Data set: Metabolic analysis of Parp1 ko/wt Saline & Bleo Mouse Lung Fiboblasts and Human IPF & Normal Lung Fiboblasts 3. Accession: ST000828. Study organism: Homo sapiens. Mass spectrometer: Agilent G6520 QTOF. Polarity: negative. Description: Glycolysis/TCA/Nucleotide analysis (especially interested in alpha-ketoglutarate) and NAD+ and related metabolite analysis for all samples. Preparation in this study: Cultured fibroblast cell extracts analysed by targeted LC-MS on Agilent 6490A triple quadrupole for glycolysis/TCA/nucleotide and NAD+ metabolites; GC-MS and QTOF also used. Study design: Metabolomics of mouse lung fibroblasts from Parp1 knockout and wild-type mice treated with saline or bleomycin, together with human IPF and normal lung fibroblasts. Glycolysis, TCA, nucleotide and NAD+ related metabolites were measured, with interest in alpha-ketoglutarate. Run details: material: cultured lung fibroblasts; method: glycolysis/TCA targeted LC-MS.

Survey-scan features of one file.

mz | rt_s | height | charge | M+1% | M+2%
864.096 | 1062 | 4.7e2 | - | - | -
200.990 | 1064 | 9.1e2 | - | - | -
989.003 | 1064 | 5.1e2 | - | - | -
404.015 | 1065 | 8.2e2 | - | - | -
424.031 | 1065 | 6.3e2 | - | - | -
414.977 | 1065 | 6.2e2 | - | - | -
315.964 | 1065 | 6.0e2 | - | - | -
1034.989 | 1065 | 4.8e2 | - | - | -
392.941 | 1066 | 7.5e2 | - | - | -
155.947 | 1066 | 5.0e2 | - | - | -
635.356 | 1067 | 4.8e2 | - | - | -
312.905 | 1068 | 7.4e2 | - | - | -
502.010 | 1068 | 5.5e2 | - | - | -
462.942 | 1069 | 8.6e2 | - | - | -
1007.999 | 1069 | 6.0e2 | - | - | -
230.012 | 1069 | 5.1e2 | - | - | -
487.284 | 1070 | 8.4e2 | - | - | -
265.042 | 1071 | 1.1e3 | - | - | -
433.293 | 1073 | 6.1e2 | - | - | -
152.934 | 1073 | 5.0e2 | - | - | -
116.968 | 1074 | 8.3e2 | - | - | -
435.083 | 1074 | 4.9e2 | - | - | -
249.032 | 1075 | 1.0e3 | - | - | -
330.914 | 1076 | 9.7e2 | - | - | -
978.978 | 1076 | 7.5e2 | - | - | -
487.291 | 1076 | 7.3e2 | - | - | -
233.924 | 1076 | 6.4e2 | - | - | -
291.028 | 1076 | 5.5e2 | - | - | -
489.285 | 1076 | 4.9e2 | - | - | -
136.933 | 1077 | 1.0e3 | - | - | -
198.995 | 1077 | 6.2e2 | - | - | -
272.881 | 1078 | 7.9e2 | - | - | -
306.987 | 1078 | 6.0e2 | - | - | -
193.050 | 1078 | 5.9e2 | - | - | -
260.022 | 1078 | 5.3e2 | - | - | -
288.943 | 1079 | 1.1e3 | - | - | -
235.180 | 1079 | 6.1e2 | - | - | -
989.020 | 1079 | 5.4e2 | - | - | -
983.268 | 1079 | 5.3e2 | - | - | -
253.216 | 1079 | 5.0e2 | - | - | -
909.052 | 1079 | 4.8e2 | - | - | -
176.042 | 1080 | 7.7e2 | - | - | -
281.245 | 1080 | 6.2e2 | - | - | -
208.071 | 1080 | 6.1e2 | - | - | -
288.909 | 1081 | 1.1e3 | - | - | -
171.138 | 1081 | 8.7e2 | - | - | -
390.863 | 1082 | 6.5e2 | - | - | -
193.055 | 1083 | 7.5e2 | - | - | -
372.853 | 1083 | 5.1e2 | - | - | -
198.950 | 1084 | 7.2e2 | - | - | -
176.943 | 1084 | 5.4e2 | - | - | -
171.098 | 1085 | 6.7e2 | - | - | -
130.086 | 1085 | 5.8e2 | - | - | -
709.932 | 1085 | 4.7e2 | - | - | -
330.913 | 1086 | 1.0e3 | - | - | -
134.895 | 1087 | 7.1e2 | - | - | -
260.026 | 1087 | 5.6e2 | - | - | -
755.982 | 1088 | 1.1e3 | - | - | -
209.934 | 1088 | 8.5e2 | - | - | -
171.137 | 1090 | 9.5e2 | - | - | -
330.918 | 1090 | 8.5e2 | - | - | -
176.982 | 1090 | 8.4e2 | - | - | -
292.891 | 1091 | 7.5e2 | - | - | -
193.053 | 1091 | 6.7e2 | - | - | -
364.886 | 1092 | 6.5e2 | - | - | -
284.267 | 1093 | 9.7e2 | - | - | -
332.911 | 1093 | 5.4e2 | - | - | -
489.284 | 1094 | 5.1e2 | - | - | -
261.060 | 1095 | 1.2e3 | - | - | -
310.903 | 1095 | 5.2e2 | - | - | -
603.954 | 1095 | 4.7e2 | - | - | -
285.098 | 1096 | 8.9e2 | - | - | -
364.891 | 1096 | 8.1e2 | - | - | -
199.169 | 1096 | 5.2e2 | - | - | -
287.909 | 1097 | 6.1e2 | - | - | -
433.298 | 1097 | 5.9e2 | - | - | -
311.906 | 1097 | 5.7e2 | - | - | -
269.246 | 1097 | 5.6e2 | - | - | -
693.968 | 1097 | 5.1e2 | - | - | -
314.902 | 1098 | 7.7e2 | - | - | -
214.913 | 1098 | 6.4e2 | - | - | -
909.055 | 1098 | 5.3e2 | - | - | -
136.935 | 1099 | 1.1e3 | - | - | -
487.285 | 1099 | 9.5e2 | - | - | -
176.045 | 1099 | 8.2e2 | - | - | -
257.924 | 1099 | 5.7e2 | - | - | -
132.899 | 1100 | 5.7e2 | - | - | -
121.034 | 1101 | 5.1e2 | - | - | -
310.990 | 1102 | 5.2e2 | - | - | -
192.951 | 1103 | 6.3e2 | - | - | -
155.947 | 1103 | 5.6e2 | - | - | -
178.894 | 1103 | 5.4e2 | - | - | -
259.919 | 1104 | 4.9e2 | - | - | -
173.957 | 1105 | 1.1e3 | - | - | -
116.964 | 1105 | 1.0e3 | - | - | -
428.835 | 1105 | 8.8e2 | - | - | -
352.856 | 1106 | 6.7e2 | - | - | -
159.893 | 1106 | 6.7e2 | - | - | -
137.891 | 1106 | 5.8e2 | - | - | -
159.889 | 1107 | 8.8e2 | - | - | -
177.894 | 1107 | 8.0e2 | - | - | -
299.004 | 1107 | 5.3e2 | - | - | -
314.904 | 1110 | 7.5e2 | - | - | -
351.858 | 1110 | 6.7e2 | - | - | -
709.944 | 1110 | 5.3e2 | - | - | -
312.903 | 1111 | 8.1e2 | - | - | -
1007.996 | 1111 | 7.4e2 | - | - | -
129.090 | 1111 | 5.4e2 | - | - | -
433.292 | 1111 | 4.9e2 | - | - | -
981.683 | 1112 | 7.2e2 | - | - | -
193.053 | 1114 | 8.9e2 | - | - | -
177.894 | 1114 | 8.0e2 | - | - | -
174.986 | 1114 | 5.1e2 | - | - | -
592.068 | 1114 | 4.9e2 | - | - | -
176.044 | 1115 | 7.1e2 | - | - | -
622.072 | 1115 | 4.8e2 | - | - | -
461.978 | 1116 | 1.2e3 | - | - | -
384.966 | 1116 | 8.8e2 | - | - | -
519.009 | 1116 | 8.5e2 | - | - | -
805.049 | 1117 | 6.7e2 | - | - | -
1088.166 | 1117 | 6.5e2 | - | - | -
460.016 | 1117 | 6.0e2 | - | - | -
435.976 | 1117 | 5.4e2 | - | - | -
558.062 | 1118 | 1.1e3 | - | - | -
385.028 | 1118 | 9.6e2 | - | - | -
400.001 | 1118 | 5.9e2 | - | - | -
1110.141 | 1118 | 5.4e2 | - | - | -
282.085 | 1118 | 4.7e2 | - | - | -
261.065 | 1119 | 1.2e3 | - | - | -
150.042 | 1119 | 1.0e3 | - | - | -
210.995 | 1119 | 7.0e2 | - | - | -
234.917 | 1120 | 6.8e2 | - | - | -
314.964 | 1120 | 6.8e2 | - | - | -
435.981 | 1121 | 5.0e2 | - | - | -
709.939 | 1121 | 4.9e2 | - | - | -
363.224 | 1121 | 4.9e2 | - | - | -
603.955 | 1122 | 4.8e2 | - | - | -
466.021 | 1123 | 9.8e2 | - | - | -
433.298 | 1123 | 4.7e2 | - | - | -
241.214 | 1126 | 5.9e2 | - | - | -
116.966 | 1127 | 7.7e2 | - | - | -
487.285 | 1128 | 1.1e3 | - | - | -
330.916 | 1128 | 1.1e3 | - | - | -
314.903 | 1128 | 6.7e2 | - | - | -
152.938 | 1128 | 6.4e2 | - | - | -
757.979 | 1128 | 5.0e2 | - | - | -
155.946 | 1129 | 7.0e2 | - | - | -
281.249 | 1129 | 5.4e2 | - | - | -
173.957 | 1130 | 1.1e3 | - | - | -
996.281 | 1130 | 7.8e2 | - | - | -
287.911 | 1131 | 6.6e2 | - | - | -
233.922 | 1133 | 9.5e2 | - | - | -
299.004 | 1133 | 5.9e2 | - | - | -
364.892 | 1134 | 7.5e2 | - | - | -
249.032 | 1135 | 1.1e3 | - | - | -
1005.970 | 1135 | 9.5e2 | - | - | -
257.923 | 1135 | 8.0e2 | - | - | -
489.280 | 1135 | 5.3e2 | - | - | -
366.889 | 1135 | 4.9e2 | - | - | -
396.861 | 1136 | 8.1e2 | - | - | -
310.900 | 1136 | 5.9e2 | - | - | -
292.892 | 1136 | 8.0e2 | - | - | -
208.071 | 1137 | 5.9e2 | - | - | -
116.967 | 1138 | 1.0e3 | - | - | -
255.092 | 1138 | 8.5e2 | - | - | -
350.861 | 1138 | 6.3e2 | - | - | -
235.180 | 1138 | 5.9e2 | - | - | -
312.905 | 1139 | 1.2e3 | - | - | -
595.015 | 1139 | 9.7e2 | - | - | -
435.082 | 1139 | 4.8e2 | - | - | -
119.135 | 1140 | 1.2e3 | - | - | -
595.005 | 1140 | 9.9e2 | - | - | -
284.267 | 1140 | 8.9e2 | - | - | -
289.031 | 1140 | 8.7e2 | - | - | -
171.136 | 1140 | 8.1e2 | - | - | -
209.932 | 1140 | 7.7e2 | - | - | -
227.201 | 1140 | 6.6e2 | - | - | -
330.915 | 1141 | 8.7e2 | - | - | -
121.031 | 1141 | 7.8e2 | - | - | -
664.117 | 1141 | 6.4e2 | - | - | -
384.968 | 1141 | 6.0e2 | - | - | -
261.057 | 1142 | 9.3e2 | - | - | -
519.034 | 1142 | 7.5e2 | - | - | -
152.935 | 1143 | 6.7e2 | - | - | -
433.293 | 1143 | 5.3e2 | - | - | -
115.074 | 1144 | 7.8e2 | - | - | -
508.943 | 1144 | 7.2e2 | - | - | -
455.972 | 1144 | 6.6e2 | - | - | -
534.942 | 1144 | 5.2e2 | - | - | -
359.979 | 1145 | 7.2e2 | - | - | -
299.077 | 1145 | 5.8e2 | - | - | -
241.214 | 1145 | 5.2e2 | - | - | -
199.000 | 1146 | 9.4e2 | - | - | -
223.021 | 1146 | 5.2e2 | - | - | -
312.970 | 1147 | 8.2e2 | - | - | -
559.028 | 1147 | 6.6e2 | - | - | -
728.993 | 1147 | 5.8e2 | - | - | -
281.247 | 1147 | 5.1e2 | - | - | -
305.022 | 1147 | 5.1e2 | - | - | -
371.971 | 1148 | 1.2e3 | - | - | -
